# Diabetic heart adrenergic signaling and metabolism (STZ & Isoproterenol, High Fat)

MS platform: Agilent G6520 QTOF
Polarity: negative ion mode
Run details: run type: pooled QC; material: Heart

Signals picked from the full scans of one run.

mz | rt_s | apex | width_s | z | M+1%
504.293 | 181 | 3.0e3 | 17 | - | -
498.247 | 181 | 2.8e3 | 14 | - | -
140.009 | 181 | 1.5e3 | 9 | - | -
559.226 | 181 | 1.4e3 | 14 | - | -
177.158 | 181 | 1.3e3 | 9 | - | -
646.593 | 181 | 8.3e2 | 55 | - | -
412.953 | 182 | 4.4e3 | 8 | - | -
977.536 | 182 | 2.5e3 | 10 | 1 | 57
168.982 | 182 | 1.8e3 | 9 | - | -
469.270 | 182 | 1.8e3 | 9 | - | -
141.011 | 182 | 1.3e3 | 84 | - | -
298.176 | 182 | 1.2e3 | 9 | - | -
999.518 | 182 | 1.1e3 | 9 | - | -
434.253 | 182 | 1.0e3 | 9 | - | -
794.519 | 182 | 9.8e2 | 6 | - | -
218.979 | 182 | 8.6e2 | 6 | - | -
888.524 | 182 | 8.5e2 | 12 | - | -
196.030 | 183 | 4.6e3 | 21 | - | -
241.064 | 183 | 3.0e3 | 13 | - | -
979.549 | 183 | 2.0e3 | 12 | - | -
815.466 | 183 | 1.8e3 | 8 | - | -
931.556 | 183 | 1.4e3 | 10 | - | -
496.231 | 183 | 9.8e2 | 7 | - | -
426.247 | 183 | 9.7e2 | 5 | - | -
242.067 | 183 | 9.4e2 | 4 | - | -
518.251 | 183 | 8.8e2 | 18 | - | -
367.211 | 184 | 4.6e3 | 10 | 1 | 24
323.179 | 184 | 4.6e3 | 8 | 1 | 19
534.224 | 184 | 2.6e3 | 14 | 1 | 41
377.225 | 184 | 2.5e3 | 8 | 1 | 25
981.564 | 184 | 2.5e3 | 10 | 1 | 34
406.145 | 184 | 2.2e3 | 79 | - | -
520.242 | 184 | 1.6e3 | 17 | 1 | 48
499.266 | 184 | 1.5e3 | 6 | - | -
513.297 | 184 | 1.4e3 | 14 | - | -
953.534 | 184 | 1.3e3 | 11 | 1 | 58
937.543 | 184 | 1.2e3 | 17 | - | -
435.204 | 184 | 1.2e3 | 10 | - | -
886.531 | 184 | 1.2e3 | 35 | - | -
915.554 | 184 | 1.2e3 | 9 | 1 | 53
450.268 | 185 | 4.3e3 | 12 | 1 | 27
411.227 | 185 | 1.7e3 | 13 | 1 | 37
458.251 | 185 | 1.5e3 | 13 | - | -
709.354 | 185 | 1.4e3 | 8 | 1 | 47
223.075 | 185 | 1.2e3 | 18 | - | -
939.549 | 185 | 1.1e3 | 16 | 1 | 57
941.567 | 185 | 8.2e2 | 9 | 1 | 63
474.248 | 186 | 3.5e3 | 12 | 1 | 32
959.581 | 186 | 2.3e3 | 13 | 1 | 53
955.550 | 186 | 1.7e3 | 12 | - | -
957.567 | 186 | 1.6e3 | 12 | 1 | 70
934.572 | 186 | 1.2e3 | 13 | - | -
407.148 | 186 | 1.1e3 | 28 | - | -
945.598 | 186 | 9.8e2 | 14 | - | -
943.585 | 186 | 9.3e2 | 11 | 1 | 85
237.088 | 186 | 8.6e2 | 29 | - | -
637.192 | 186 | 8.4e2 | 48 | - | -
397.214 | 187 | 3.9e3 | 9 | - | -
213.117 | 187 | 3.1e3 | 49 | - | -
506.309 | 187 | 2.9e3 | 17 | 1 | 31
494.227 | 187 | 2.7e3 | 14 | 1 | 30
485.266 | 187 | 1.8e3 | 12 | - | -
483.300 | 187 | 1.7e3 | 16 | - | -
60.991 | 187 | 1.4e3 | 33 | - | -
917.571 | 187 | 1.4e3 | 13 | 1 | 57
269.047 | 187 | 1.1e3 | 35 | - | -
283.024 | 187 | 9.0e2 | 5 | - | -
510.222 | 188 | 4.0e3 | 17 | - | -
961.596 | 188 | 3.2e3 | 9 | 1 | 53
441.238 | 188 | 2.5e3 | 8 | - | -
289.128 | 188 | 2.1e3 | 16 | - | -
318.973 | 188 | 1.9e3 | 7 | - | -
512.220 | 188 | 1.6e3 | 15 | - | -
486.278 | 188 | 1.1e3 | 12 | - | -
933.567 | 189 | 2.1e3 | 12 | - | -
110.025 | 189 | 1.3e3 | 5 | - | -
596.206 | 189 | 1.2e3 | 20 | - | -
588.413 | 189 | 1.2e3 | 10 | 1 | 49
983.576 | 189 | 1.1e3 | 11 | - | -
391.271 | 189 | 1.1e3 | 12 | - | -
163.055 | 190 | 3.9e3 | 54 | 1 | 17
285.096 | 190 | 2.3e3 | 7 | 1 | 31
562.291 | 190 | 1.1e3 | 16 | 1 | 47
558.311 | 190 | 9.5e2 | 7 | - | -
492.291 | 190 | 8.5e2 | 16 | - | -
938.540 | 190 | 8.4e2 | 30 | - | -
767.466 | 191 | 3.7e3 | 12 | 1 | 46
843.493 | 191 | 3.1e3 | 16 | 1 | 61
284.258 | 191 | 2.8e3 | 24 | - | -
869.509 | 191 | 1.8e3 | 17 | - | -
603.431 | 191 | 1.2e3 | 16 | - | -
556.271 | 191 | 1.1e3 | 18 | - | -
337.086 | 191 | 9.4e2 | 16 | - | -
863.501 | 191 | 8.5e2 | 14 | - | -
426.955 | 192 | 4.4e3 | 9 | - | -
263.107 | 192 | 2.6e3 | 50 | - | -
569.242 | 192 | 1.2e3 | 12 | 1 | 39
289.130 | 193 | 2.3e3 | 44 | - | -
554.230 | 193 | 1.5e3 | 10 | - | -
465.123 | 193 | 1.5e3 | 11 | - | -
936.549 | 193 | 1.3e3 | 28 | - | -
1186.116 | 194 | 1.4e3 | 10 | - | -
653.283 | 194 | 9.1e2 | 12 | - | -
602.427 | 195 | 2.9e3 | 16 | - | -
494.305 | 195 | 1.9e3 | 26 | - | -
289.052 | 195 | 1.3e3 | 46 | - | -
560.417 | 195 | 9.1e2 | 15 | 1 | 42
168.059 | 196 | 2.8e3 | 46 | - | -
446.326 | 196 | 2.0e3 | 11 | - | -
590.428 | 196 | 2.0e3 | 18 | - | -
912.509 | 196 | 1.4e3 | 14 | - | -
554.317 | 196 | 1.3e3 | 18 | - | -
806.485 | 196 | 1.1e3 | 13 | - | -
385.125 | 196 | 1.1e3 | 9 | - | -
870.524 | 196 | 1.1e3 | 16 | - | -
208.064 | 196 | 9.4e2 | 81 | - | -
268.974 | 197 | 3.3e3 | 10 | - | -
845.513 | 197 | 1.3e3 | 29 | - | -
762.490 | 197 | 1.0e3 | 20 | - | -
227.192 | 197 | 8.6e2 | 58 | - | -
303.192 | 198 | 2.4e3 | 4 | 1 | 18
165.069 | 198 | 1.5e3 | 55 | - | -
554.299 | 198 | 1.3e3 | 7 | - | -
271.087 | 199 | 1.2e3 | 30 | - | -
812.499 | 199 | 9.9e2 | 8 | - | -
937.554 | 199 | 8.6e2 | 15 | - | -
445.354 | 200 | 2.1e3 | 32 | - | -
418.283 | 200 | 1.2e3 | 12 | - | -
288.154 | 200 | 9.3e2 | 40 | - | -
743.463 | 201 | 1.2e3 | 19 | - | -
233.069 | 201 | 1.0e3 | 5 | - | -
797.493 | 201 | 9.2e2 | 8 | - | -
369.112 | 202 | 4.6e3 | 11 | 1 | 17
574.433 | 202 | 3.8e3 | 17 | 1 | 46
120.034 | 202 | 1.1e3 | 84 | - | -
602.294 | 202 | 1.0e3 | 13 | - | -
474.346 | 202 | 1.0e3 | 15 | - | -
197.022 | 202 | 8.6e2 | 10 | - | -
434.224 | 203 | 2.5e3 | 10 | 1 | 39
303.198 | 203 | 1.7e3 | 7 | - | -
844.516 | 203 | 8.6e2 | 7 | - | -
1102.682 | 203 | 8.4e2 | 11 | 1 | 63
912.521 | 204 | 1.3e3 | 7 | - | -
410.221 | 205 | 1.0e3 | 14 | - | -
616.447 | 206 | 1.9e3 | 22 | - | -
399.242 | 206 | 1.8e3 | 13 | - | -
461.347 | 206 | 9.1e2 | 15 | - | -
523.269 | 206 | 8.5e2 | 14 | - | -
219.036 | 206 | 8.3e2 | 20 | - | -
801.484 | 207 | 2.4e3 | 16 | 1 | 75
355.101 | 207 | 1.2e3 | 10 | - | -
337.083 | 207 | 1.0e3 | 13 | - | -
937.978 | 207 | 8.6e2 | 87 | - | -
243.059 | 208 | 2.8e3 | 14 | - | -
176.038 | 208 | 1.3e3 | 75 | - | -
410.293 | 208 | 8.6e2 | 8 | - | -
821.509 | 209 | 4.4e3 | 29 | - | -
409.296 | 209 | 3.1e3 | 12 | 1 | 33
283.019 | 209 | 1.6e3 | 34 | - | -
845.634 | 209 | 9.6e2 | 26 | - | -
278.046 | 209 | 9.4e2 | 20 | - | -
642.532 | 209 | 8.6e2 | 7 | - | -
151.055 | 210 | 2.4e3 | 55 | - | -
283.022 | 210 | 1.6e3 | 13 | - | -
836.520 | 210 | 1.4e3 | 25 | 1 | 55
110.031 | 210 | 1.3e3 | 36 | - | -
260.062 | 210 | 1.2e3 | 44 | - | -
818.607 | 210 | 1.1e3 | 10 | - | -
558.311 | 210 | 1.0e3 | 33 | - | -
602.286 | 210 | 8.8e2 | 7 | - | -
323.159 | 211 | 2.3e3 | 13 | - | -
410.135 | 211 | 1.6e3 | 18 | - | -
872.527 | 211 | 1.0e3 | 24 | - | -
337.088 | 211 | 9.3e2 | 14 | - | -
223.092 | 211 | 9.3e2 | 15 | - | -
92.924 | 211 | 8.7e2 | 36 | - | -
161.041 | 211 | 8.3e2 | 8 | - | -
767.489 | 211 | 8.3e2 | 5 | - | -
850.483 | 212 | 1.9e3 | 65 | - | -
812.488 | 212 | 1.4e3 | 33 | 1 | 58
640.519 | 212 | 1.2e3 | 15 | - | -
407.143 | 212 | 9.9e2 | 22 | - | -
912.539 | 213 | 1.7e3 | 18 | 1 | 70
846.518 | 213 | 1.5e3 | 32 | - | -
642.539 | 213 | 9.4e2 | 7 | - | -
353.259 | 213 | 8.9e2 | 13 | - | -
588.448 | 214 | 3.1e3 | 21 | 1 | 44
822.515 | 214 | 2.3e3 | 28 | - | -
384.281 | 214 | 1.0e3 | 6 | - | -
258.065 | 214 | 3.3e3 | 45 | - | -
309.146 | 214 | 2.0e3 | 15 | - | -
211.074 | 214 | 1.5e3 | 8 | - | -
351.241 | 214 | 1.3e3 | 9 | - | -
360.210 | 214 | 1.2e3 | 10 | - | -
339.099 | 214 | 9.6e2 | 12 | - | -
411.316 | 214 | 8.8e2 | 19 | - | -
132.087 | 214 | 8.7e2 | 18 | - | -
383.284 | 215 | 2.9e3 | 11 | - | -
283.126 | 215 | 2.2e3 | 6 | - | -
602.292 | 215 | 8.5e2 | 5 | - | -
114.026 | 216 | 3.1e3 | 29 | - | -
847.519 | 216 | 1.1e3 | 18 | - | -
823.507 | 216 | 1.0e3 | 7 | - | -
125.020 | 216 | 9.5e2 | 16 | - | -
222.090 | 217 | 3.7e3 | 51 | - | -
817.612 | 217 | 1.7e3 | 31 | 1 | 53
285.093 | 217 | 1.7e3 | 8 | - | -
256.222 | 217 | 1.4e3 | 6 | - | -
359.105 | 217 | 8.3e2 | 30 | - | -
838.507 | 218 | 4.1e3 | 30 | 1 | 55
209.077 | 218 | 2.8e3 | 13 | - | -
218.027 | 218 | 1.9e3 | 28 | - | -
479.163 | 218 | 1.1e3 | 24 | - | -
862.533 | 219 | 2.8e3 | 29 | 1 | 64
385.295 | 219 | 2.2e3 | 14 | - | -
285.089 | 219 | 1.9e3 | 23 | - | -
343.251 | 220 | 3.1e3 | 14 | - | -
313.227 | 220 | 2.0e3 | 19 | - | -
733.379 | 220 | 1.8e3 | 14 | - | -
391.244 | 220 | 1.4e3 | 7 | - | -
387.306 | 220 | 1.0e3 | 9 | - | -
393.241 | 220 | 9.2e2 | 9 | - | -
168.983 | 221 | 2.9e3 | 14 | - | -
736.498 | 221 | 1.4e3 | 26 | - | -
387.310 | 221 | 1.1e3 | 13 | - | -
351.233 | 221 | 1.1e3 | 5 | - | -
161.126 | 221 | 1.1e3 | 12 | - | -
366.206 | 222 | 3.9e3 | 21 | - | -
212.081 | 222 | 1.2e3 | 19 | - | -
851.492 | 222 | 8.6e2 | 6 | - | -
361.298 | 223 | 2.5e3 | 13 | - | -
841.495 | 223 | 1.1e3 | 6 | - | -
525.264 | 223 | 1.1e3 | 15 | - | -
192.176 | 223 | 8.6e2 | 13 | - | -
823.522 | 223 | 8.5e2 | 11 | - | -
135.111 | 224 | 2.8e3 | 15 | - | -
219.131 | 224 | 1.7e3 | 14 | - | -
681.465 | 224 | 1.2e3 | 13 | - | -
344.254 | 224 | 1.1e3 | 8 | - | -
734.381 | 224 | 9.8e2 | 12 | - | -
163.066 | 224 | 9.7e2 | 8 | - | -
938.967 | 224 | 8.4e2 | 93 | - | -
511.310 | 225 | 4.5e3 | 16 | - | -
409.224 | 225 | 3.7e3 | 17 | 1 | 38
679.449 | 225 | 1.8e3 | 11 | - | -
193.115 | 225 | 1.5e3 | 20 | - | -
121.097 | 225 | 1.1e3 | 17 | - | -
986.571 | 225 | 1.1e3 | 21 | - | -
735.390 | 225 | 1.1e3 | 12 | - | -
830.509 | 225 | 9.7e2 | 11 | 1 | 75
539.266 | 226 | 2.6e3 | 24 | - | -
677.436 | 226 | 2.3e3 | 11 | 1 | 65
391.265 | 226 | 1.4e3 | 15 | - | -
407.241 | 226 | 1.2e3 | 8 | - | -
413.244 | 226 | 1.0e3 | 7 | - | -
410.139 | 226 | 8.5e2 | 5 | - | -
170.073 | 226 | 8.4e2 | 28 | - | -
191.173 | 227 | 4.0e3 | 17 | - | -
229.187 | 227 | 3.8e3 | 15 | - | -
175.142 | 227 | 2.5e3 | 16 | - | -
349.205 | 227 | 1.8e3 | 13 | - | -
249.175 | 227 | 1.5e3 | 14 | - | -
299.245 | 227 | 1.2e3 | 6 | - | -
401.158 | 227 | 1.1e3 | 11 | - | -
153.086 | 227 | 1.1e3 | 18 | - | -
221.145 | 227 | 9.5e2 | 14 | - | -
423.229 | 227 | 8.4e2 | 18 | - | -
387.192 | 228 | 3.7e3 | 10 | - | -
319.253 | 228 | 3.7e3 | 16 | - | -
389.208 | 228 | 1.4e3 | 10 | - | -
512.315 | 228 | 1.2e3 | 23 | - | -
443.128 | 228 | 9.7e2 | 9 | - | -
147.110 | 228 | 9.1e2 | 17 | - | -
167.100 | 228 | 8.4e2 | 20 | - | -
959.617 | 229 | 1.7e3 | 20 | - | -
653.438 | 229 | 1.5e3 | 11 | - | -
359.105 | 229 | 1.0e3 | 8 | - | -
403.162 | 229 | 9.6e2 | 8 | - | -
149.127 | 229 | 8.8e2 | 17 | - | -
177.157 | 230 | 1.7e3 | 23 | - | -
892.540 | 231 | 2.2e3 | 50 | - | -
283.102 | 231 | 1.9e3 | 9 | - | -
861.525 | 231 | 1.7e3 | 43 | - | -
633.468 | 231 | 1.6e3 | 14 | 1 | 40
829.524 | 231 | 1.2e3 | 17 | - | -
655.452 | 231 | 1.1e3 | 9 | - | -
410.135 | 231 | 9.2e2 | 6 | - | -
363.310 | 232 | 3.7e3 | 17 | - | -
231.203 | 232 | 1.9e3 | 18 | - | -
632.470 | 232 | 1.7e3 | 19 | - | -
299.247 | 232 | 1.7e3 | 11 | - | -
397.223 | 232 | 9.6e2 | 7 | - | -
405.254 | 232 | 8.4e2 | 11 | - | -
487.310 | 233 | 1.7e3 | 17 | - | -
631.455 | 233 | 1.4e3 | 13 | - | -
629.438 | 233 | 1.2e3 | 12 | 1 | 66
860.522 | 234 | 2.9e3 | 44 | - | -
481.280 | 234 | 1.9e3 | 6 | 1 | 43
775.473 | 234 | 1.4e3 | 16 | - | -
132.087 | 234 | 1.0e3 | 15 | - | -
900.551 | 235 | 3.1e3 | 44 | - | -
85.026 | 235 | 2.9e3 | 71 | - | -
922.466 | 235 | 2.4e3 | 48 | - | -
95.010 | 235 | 1.9e3 | 66 | - | -
1137.791 | 235 | 1.6e3 | 6 | - | -
540.271 | 235 | 1.1e3 | 20 | - | -
120.038 | 235 | 1.0e3 | 10 | - | -
1138.811 | 236 | 2.4e3 | 15 | 1 | 73
489.328 | 236 | 2.0e3 | 16 | - | -
465.111 | 236 | 9.2e2 | 6 | - | -
341.203 | 237 | 4.4e3 | 20 | 1 | 31
815.518 | 237 | 4.1e3 | 40 | - | -
311.155 | 237 | 1.7e3 | 12 | - | -
609.469 | 237 | 1.1e3 | 9 | - | -
830.519 | 237 | 1.1e3 | 16 | - | -
406.150 | 237 | 1.0e3 | 12 | - | -
211.072 | 237 | 9.8e2 | 7 | - | -
606.428 | 237 | 8.9e2 | 7 | - | -
611.478 | 237 | 8.8e2 | 7 | - | -
607.453 | 238 | 2.2e3 | 12 | - | -
605.438 | 238 | 1.7e3 | 12 | - | -
822.520 | 238 | 1.7e3 | 28 | - | -
803.502 | 238 | 1.5e3 | 23 | - | -
107.031 | 238 | 1.0e3 | 18 | - | -
874.534 | 239 | 2.8e3 | 48 | 1 | 52
804.506 | 239 | 2.4e3 | 36 | - | -
1130.748 | 239 | 1.2e3 | 24 | - | -
797.510 | 240 | 2.8e3 | 37 | - | -
767.511 | 240 | 2.1e3 | 14 | - | -
924.468 | 240 | 1.9e3 | 48 | - | -
717.450 | 240 | 1.5e3 | 16 | - | -
923.471 | 240 | 1.3e3 | 50 | - | -
131.028 | 240 | 1.2e3 | 25 | - | -
947.612 | 240 | 1.2e3 | 9 | - | -
436.279 | 240 | 1.1e3 | 8 | - | -
491.293 | 241 | 1.6e3 | 8 | - | -
493.312 | 241 | 1.3e3 | 14 | - | -
1140.822 | 241 | 1.1e3 | 11 | - | -
143.030 | 242 | 3.1e3 | 74 | - | -
286.261 | 242 | 3.0e3 | 18 | - | -
481.273 | 242 | 2.9e3 | 10 | - | -
820.500 | 242 | 1.5e3 | 16 | - | -
587.484 | 242 | 1.5e3 | 12 | - | -
1131.755 | 242 | 1.2e3 | 18 | - | -
198.068 | 242 | 1.2e3 | 14 | - | -
959.950 | 242 | 1.1e3 | 25 | - | -
101.020 | 243 | 2.2e3 | 39 | - | -
420.296 | 243 | 2.0e3 | 17 | - | -
602.462 | 243 | 1.9e3 | 19 | - | -
174.024 | 243 | 1.8e3 | 18 | - | -
798.512 | 243 | 1.7e3 | 38 | - | -
640.527 | 243 | 1.0e3 | 8 | - | -
351.315 | 244 | 4.7e3 | 18 | - | -
819.512 | 244 | 1.8e3 | 20 | - | -
585.468 | 245 | 4.1e3 | 14 | 1 | 41
379.233 | 245 | 2.6e3 | 19 | - | -
365.220 | 245 | 2.3e3 | 5 | - | -
263.229 | 245 | 1.9e3 | 14 | - | -
373.227 | 245 | 1.8e3 | 15 | - | -
298.273 | 246 | 4.5e3 | 14 | - | -
337.186 | 246 | 3.5e3 | 13 | - | -
418.282 | 247 | 3.7e3 | 15 | - | -
161.039 | 247 | 3.5e3 | 37 | - | -
271.227 | 247 | 3.4e3 | 15 | - | -
261.214 | 247 | 2.9e3 | 14 | - | -
1114.805 | 247 | 2.6e3 | 17 | - | -
1037.833 | 247 | 1.9e3 | 13 | - | -
464.313 | 247 | 1.7e3 | 16 | - | -
352.318 | 247 | 1.5e3 | 17 | - | -
1039.847 | 247 | 1.3e3 | 13 | - | -
333.197 | 247 | 1.2e3 | 8 | - | -
764.503 | 247 | 1.2e3 | 27 | - | -
317.208 | 248 | 4.3e3 | 5 | - | -
187.001 | 248 | 4.0e3 | 8 | - | -
271.231 | 248 | 3.1e3 | 14 | - | -
369.108 | 248 | 2.7e3 | 29 | - | -
823.528 | 248 | 2.0e3 | 28 | 1 | 66
491.288 | 248 | 2.0e3 | 19 | - | -
656.557 | 248 | 1.8e3 | 25 | - | -
788.510 | 248 | 1.5e3 | 24 | - | -
1065.865 | 248 | 1.1e3 | 14 | - | -
776.522 | 249 | 2.1e3 | 15 | - | -
731.467 | 249 | 1.7e3 | 11 | - | -
762.504 | 249 | 1.7e3 | 24 | - | -
779.499 | 249 | 1.5e3 | 31 | - | -
597.413 | 249 | 1.4e3 | 7 | - | -
71.011 | 250 | 2.3e3 | 37 | - | -
1070.759 | 250 | 1.5e3 | 6 | 1 | 80
559.454 | 250 | 1.5e3 | 6 | - | -
557.439 | 251 | 4.3e3 | 9 | 1 | 45
1106.751 | 251 | 2.8e3 | 13 | 1 | 90
333.203 | 251 | 2.0e3 | 9 | - | -
753.488 | 251 | 1.9e3 | 18 | - | -
1058.752 | 251 | 1.8e3 | 18 | - | -
457.269 | 252 | 3.7e3 | 10 | - | -
1198.192 | 252 | 2.0e3 | 9 | - | -
875.539 | 252 | 1.5e3 | 23 | - | -
685.378 | 252 | 1.5e3 | 26 | - | -
1082.753 | 253 | 3.2e3 | 14 | 1 | 76
796.503 | 253 | 2.9e3 | 20 | - | -
